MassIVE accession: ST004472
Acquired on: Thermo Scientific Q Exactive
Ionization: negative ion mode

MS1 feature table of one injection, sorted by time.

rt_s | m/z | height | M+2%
554 | 175.018 | 1.1e5 | -
554 | 325.088 | 1.1e5 | -
554 | 85.999 | 5.3e5 | -
554 | 200.023 | 1.9e5 | -
554 | 154.947 | 1.7e5 | -
555 | 317.148 | 1.2e5 | -
555 | 143.991 | 9.6e4 | -
555 | 524.656 | 9.6e4 | -
555 | 141.070 | 9.3e4 | -
555 | 278.000 | 2.3e5 | -
556 | 224.165 | 3.2e5 | -
556 | 196.994 | 1.6e5 | -
556 | 172.957 | 3.0e5 | -
556 | 250.111 | 1.9e5 | -
557 | 203.023 | 3.4e5 | -
557 | 164.005 | 3.4e5 | -
557 | 144.045 | 1.1e5 | -
557 | 140.963 | 9.0e4 | -
557 | 221.030 | 8.0e4 | -
557 | 199.055 | 3.7e5 | -
557 | 87.020 | 9.6e4 | -
557 | 268.122 | 4.0e5 | -
558 | 217.003 | 3.0e5 | -
558 | 272.099 | 2.1e5 | -
558 | 196.025 | 1.0e5 | -
558 | 164.007 | 1.1e5 | -
558 | 145.025 | 1.9e5 | -
559 | 224.067 | 9.9e4 | -
559 | 322.069 | 3.1e5 | -
559 | 203.103 | 1.1e5 | -
559 | 102.019 | 1.1e5 | -
559 | 185.056 | 7.7e4 | -
560 | 126.019 | 2.3e5 | -
560 | 88.004 | 1.8e5 | -
560 | 77.015 | 1.4e5 | -
560 | 82.029 | 7.7e4 | -
561 | 158.020 | 3.5e5 | -
561 | 173.081 | 3.0e5 | -
561 | 164.003 | 2.4e5 | -
561 | 313.086 | 1.0e5 | -
561 | 317.048 | 2.5e5 | -
561 | 215.067 | 1.5e5 | -
561 | 203.067 | 1.5e5 | -
561 | 497.171 | 1.4e5 | -
561 | 217.083 | 9.8e4 | -
561 | 139.051 | 9.5e4 | -
561 | 527.133 | 9.2e4 | -
561 | 201.113 | 9.1e4 | -
561 | 469.196 | 8.7e4 | -
561 | 145.061 | 7.9e4 | -
562 | 144.030 | 5.5e5 | -
562 | 196.072 | 5.2e5 | -
562 | 279.094 | 3.6e5 | -
562 | 287.034 | 3.6e5 | -
562 | 173.093 | 3.5e5 | -
562 | 230.103 | 2.8e5 | -
562 | 294.094 | 2.0e5 | -
562 | 227.086 | 2.0e5 | -
562 | 344.098 | 1.9e5 | -
562 | 99.045 | 1.9e5 | -
562 | 164.140 | 1.9e5 | -
562 | 333.043 | 1.7e5 | -
562 | 319.094 | 1.6e5 | -
562 | 74.024 | 1.3e5 | -
562 | 227.067 | 1.1e5 | -
562 | 127.051 | 1.1e5 | -
562 | 155.046 | 1.1e5 | -
562 | 159.066 | 1.1e5 | -
562 | 350.118 | 1.0e5 | -
562 | 142.014 | 1.0e5 | -
562 | 157.050 | 7.9e4 | -
562 | 182.057 | 7.6e4 | -
562 | 306.040 | 4.0e5 | -
562 | 261.028 | 3.8e5 | -
562 | 221.066 | 2.5e5 | -
562 | 309.109 | 2.4e5 | -
562 | 259.073 | 2.1e5 | -
562 | 298.160 | 1.9e5 | -
562 | 105.019 | 1.7e5 | -
562 | 475.189 | 1.6e5 | -
562 | 454.197 | 1.4e5 | -
562 | 265.032 | 1.3e5 | -
562 | 139.043 | 1.2e5 | -
562 | 242.043 | 1.2e5 | -
562 | 286.140 | 1.1e5 | -
562 | 238.089 | 1.0e5 | -
562 | 575.142 | 1.0e5 | -
562 | 244.130 | 9.6e4 | -
562 | 197.082 | 9.6e4 | -
562 | 344.182 | 8.8e4 | -
562 | 211.061 | 7.5e4 | -
562 | 148.007 | 7.4e4 | -
562 | 173.056 | 6.3e5 | -
562 | 171.066 | 2.5e5 | -
562 | 108.029 | 2.0e5 | -
562 | 175.024 | 1.5e5 | -
562 | 206.049 | 1.5e5 | -
562 | 274.111 | 1.5e5 | -
562 | 132.030 | 1.4e5 | -
562 | 686.140 | 1.4e5 | -
562 | 259.119 | 1.2e5 | -
562 | 259.057 | 9.8e4 | -
562 | 215.032 | 9.5e4 | -
562 | 211.039 | 7.7e4 | -
563 | 250.067 | 1.8e5 | -
563 | 181.028 | 1.8e5 | -
563 | 188.075 | 1.6e5 | -
563 | 230.114 | 9.5e4 | -
563 | 186.025 | 9.4e4 | -
563 | 207.955 | 7.4e4 | -
563 | 187.097 | 3.5e5 | -
563 | 156.030 | 3.4e5 | -
563 | 201.965 | 1.3e5 | -
563 | 239.095 | 1.0e5 | -
563 | 112.040 | 3.2e5 | -
563 | 236.052 | 1.1e5 | -
563 | 114.019 | 1.1e5 | -
563 | 86.024 | 1.0e5 | -
563 | 81.045 | 8.9e4 | -
564 | 96.960 | 2.0e5 | -
564 | 127.076 | 1.5e5 | -
564 | 237.209 | 1.4e5 | -
564 | 307.024 | 8.0e4 | -
564 | 167.021 | 4.8e5 | -
564 | 74.024 | 8.2e4 | -
565 | 158.939 | 1.6e5 | -
565 | 324.192 | 8.2e4 | -
565 | 304.060 | 2.4e5 | -
565 | 216.087 | 1.2e5 | -
566 | 135.030 | 2.5e5 | -
566 | 131.041 | 1.4e5 | -
566 | 115.921 | 7.8e4 | -
566 | 76.970 | 2.4e5 | -
566 | 351.112 | 1.3e5 | -
567 | 103.003 | 1.3e5 | -
567 | 99.926 | 1.1e5 | -
567 | 307.093 | 1.0e5 | -
567 | 236.952 | 9.3e4 | -
567 | 243.081 | 8.0e4 | -
567 | 161.913 | 8.0e4 | -
567 | 145.050 | 1.3e5 | -
567 | 420.104 | 9.8e4 | -
567 | 160.033 | 8.7e4 | -
567 | 96.977 | 8.1e4 | -
567 | 135.894 | 1.0e5 | -
568 | 136.891 | 2.7e5 | -
568 | 194.905 | 1.9e5 | -
568 | 99.006 | 1.4e5 | -
568 | 156.001 | 1.3e5 | -
568 | 117.928 | 1.0e5 | -
568 | 324.050 | 1.8e5 | -
568 | 124.984 | 1.4e5 | -
568 | 101.061 | 3.1e5 | -
568 | 136.990 | 8.1e4 | -
569 | 260.083 | 2.6e5 | -
569 | 164.005 | 1.3e5 | -
569 | 190.036 | 1.3e5 | -
569 | 76.970 | 2.4e5 | -
570 | 115.040 | 3.7e5 | -
570 | 157.123 | 4.5e5 | -
570 | 358.112 | 1.7e5 | -
571 | 309.039 | 2.5e5 | -
571 | 156.005 | 8.2e4 | -
571 | 106.041 | 1.9e5 | -
572 | 83.025 | 3.0e5 | -
572 | 242.078 | 4.9e5 | -
572 | 171.139 | 2.4e5 | -
572 | 208.934 | 9.2e4 | -
572 | 72.993 | 8.1e4 | -
572 | 85.999 | 3.8e5 | -
572 | 209.949 | 2.2e5 | -
573 | 95.980 | 1.1e5 | -
573 | 254.089 | 8.4e4 | -
573 | 75.008 | 5.5e5 | -
573 | 115.040 | 3.2e5 | -
573 | 221.154 | 9.2e4 | -
574 | 166.983 | 1.2e5 | -
574 | 85.999 | 4.2e5 | -
574 | 131.139 | 1.9e5 | -
574 | 154.947 | 1.8e5 | -
574 | 227.201 | 1.0e5 | -
574 | 164.140 | 9.2e4 | -
574 | 133.094 | 8.0e4 | -
574 | 302.099 | 7.9e4 | -
574 | 119.947 | 1.8e5 | -
574 | 227.079 | 7.7e4 | -
575 | 283.163 | 6.7e5 | -
575 | 132.093 | 4.2e5 | -
575 | 76.970 | 2.6e5 | -
575 | 87.009 | 1.4e5 | -
575 | 267.090 | 1.4e5 | -
575 | 188.046 | 8.8e4 | -
575 | 278.000 | 8.4e4 | -
575 | 129.092 | 1.7e5 | -
575 | 250.111 | 1.7e5 | -
575 | 196.994 | 1.6e5 | -
575 | 356.171 | 1.4e5 | -
575 | 113.060 | 1.0e5 | -
575 | 120.020 | 1.1e5 | -
575 | 373.172 | 9.7e4 | -
